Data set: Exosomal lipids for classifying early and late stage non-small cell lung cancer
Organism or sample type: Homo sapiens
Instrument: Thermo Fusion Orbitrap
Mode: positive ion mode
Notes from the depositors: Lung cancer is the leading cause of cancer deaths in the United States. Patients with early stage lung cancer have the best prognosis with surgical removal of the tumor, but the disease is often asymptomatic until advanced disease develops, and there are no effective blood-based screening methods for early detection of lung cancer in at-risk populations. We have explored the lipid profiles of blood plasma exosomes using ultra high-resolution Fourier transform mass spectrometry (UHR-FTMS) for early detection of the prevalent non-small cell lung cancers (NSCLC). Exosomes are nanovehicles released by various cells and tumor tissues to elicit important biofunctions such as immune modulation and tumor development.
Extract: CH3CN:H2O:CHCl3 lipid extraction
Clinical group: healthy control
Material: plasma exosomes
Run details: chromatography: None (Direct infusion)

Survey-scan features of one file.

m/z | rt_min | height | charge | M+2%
205.159 | 2.31 | 2.1e5 | - | -
604.354 | 2.31 | 2.0e5 | 1 | -
792.606 | 2.31 | 2.0e5 | - | -
333.204 | 2.31 | 1.9e5 | - | -
331.224 | 2.31 | 1.9e5 | - | -
180.138 | 2.31 | 1.8e5 | - | -
203.143 | 2.31 | 1.8e5 | - | -
251.164 | 2.31 | 1.7e5 | - | -
299.185 | 2.31 | 1.7e5 | - | -
241.143 | 2.31 | 1.7e5 | - | -
648.380 | 2.31 | 1.7e5 | - | -
253.180 | 2.31 | 1.7e5 | - | -
271.154 | 2.31 | 1.6e5 | - | -
473.399 | 2.31 | 1.6e5 | 1 | -
207.174 | 2.31 | 1.5e5 | - | -
599.444 | 2.31 | 1.5e5 | - | -
265.180 | 2.31 | 1.4e5 | - | -
303.193 | 2.31 | 1.4e5 | - | -
237.148 | 2.31 | 1.4e5 | - | -
272.258 | 2.31 | 1.4e5 | - | -
269.138 | 2.31 | 1.4e5 | - | -
313.201 | 2.31 | 1.3e5 | - | -
404.329 | 2.31 | 1.3e5 | - | -
737.546 | 2.31 | 1.2e5 | - | -
253.143 | 2.31 | 1.1e5 | - | -
269.175 | 2.31 | 1.1e5 | - | -
285.170 | 2.31 | 1.1e5 | - | -
275.162 | 2.31 | 1.1e5 | - | -
220.182 | 2.31 | 1.1e5 | - | -
415.254 | 2.31 | 1.1e5 | - | -
369.384 | 2.31 | 1.1e5 | - | -
692.406 | 2.31 | 1.0e5 | - | -
233.154 | 2.31 | 1.0e5 | - | -
652.412 | 2.31 | 9.9e4 | - | -
271.274 | 2.31 | 9.6e4 | - | -
332.316 | 2.31 | 9.0e4 | - | -
606.546 | 2.31 | 8.5e4 | - | -
225.149 | 2.31 | 8.4e4 | - | -
295.190 | 2.31 | 8.1e4 | - | -
263.164 | 2.31 | 8.0e4 | - | -
342.264 | 2.31 | 8.0e4 | - | -
297.170 | 2.31 | 7.7e4 | - | -
189.164 | 2.31 | 7.7e4 | - | -
569.454 | 2.31 | 7.4e4 | - | -
384.223 | 2.31 | 7.4e4 | - | -
207.138 | 2.31 | 7.3e4 | - | -
474.291 | 2.31 | 7.3e4 | - | -
265.216 | 2.31 | 7.1e4 | - | -
227.128 | 2.31 | 7.1e4 | - | -
683.490 | 2.31 | 7.0e4 | - | -
341.232 | 2.31 | 6.6e4 | - | -
281.175 | 2.31 | 6.6e4 | - | -
261.131 | 2.31 | 6.5e4 | - | -
295.227 | 2.31 | 6.4e4 | - | -
211.133 | 2.31 | 6.4e4 | - | -
208.182 | 2.31 | 6.3e4 | - | -
340.285 | 2.31 | 6.3e4 | - | -
305.172 | 2.31 | 6.2e4 | - | -
207.102 | 2.31 | 6.2e4 | - | -
562.344 | 2.31 | 5.8e4 | - | -
354.300 | 2.31 | 5.7e4 | - | -
301.214 | 2.31 | 5.5e4 | - | -
293.211 | 2.31 | 5.5e4 | - | -
211.096 | 2.31 | 4.8e4 | - | -
299.314 | 2.31 | 4.6e4 | - | -
312.290 | 2.31 | 4.3e4 | - | -
181.122 | 2.31 | 4.1e4 | - | -
205.097 | 2.59 | 1.5e3 | - | -
202.075 | 2.59 | 1.3e3 | - | -
202.081 | 2.59 | 1.1e3 | - | -
190.065 | 2.59 | 8.8e2 | - | -
201.065 | 2.59 | 4.1e2 | - | -
202.081 | 2.69 | 1.3e3 | - | -
202.080 | 2.69 | 1.3e3 | - | -
201.070 | 2.79 | 2.2e3 | 1 | -
192.093 | 2.79 | 1.3e3 | - | -
205.101 | 2.79 | 1.0e3 | - | -
202.073 | 2.79 | 8.8e2 | - | -
205.088 | 2.79 | 4.4e2 | - | -
202.083 | 2.79 | 3.3e2 | - | -
189.070 | 2.88 | 4.2e3 | - | -
202.080 | 2.88 | 2.2e3 | - | -
215.073 | 2.88 | 1.8e3 | - | -
216.081 | 2.88 | 8.8e2 | - | -
202.075 | 2.88 | 7.5e2 | - | -
178.078 | 2.88 | 6.8e2 | - | -
647.459 | 3.27 | 1.0e6 | 1 | 9
327.201 | 3.27 | 7.6e5 | 1 | -
371.228 | 3.27 | 4.0e5 | 1 | -
685.415 | 3.27 | 2.8e5 | 1 | -
376.298 | 3.27 | 2.6e5 | 1 | -
784.585 | 3.27 | 2.3e5 | - | -
426.311 | 3.27 | 1.3e5 | - | -
243.942 | 3.27 | 1.2e5 | - | -
384.223 | 3.27 | 1.0e5 | - | -
585.428 | 3.27 | 9.9e4 | - | -
367.196 | 3.27 | 9.7e4 | - | -
475.415 | 3.27 | 7.1e4 | - | -
405.332 | 3.27 | 6.7e4 | - | -
517.305 | 3.27 | 6.4e4 | - | -
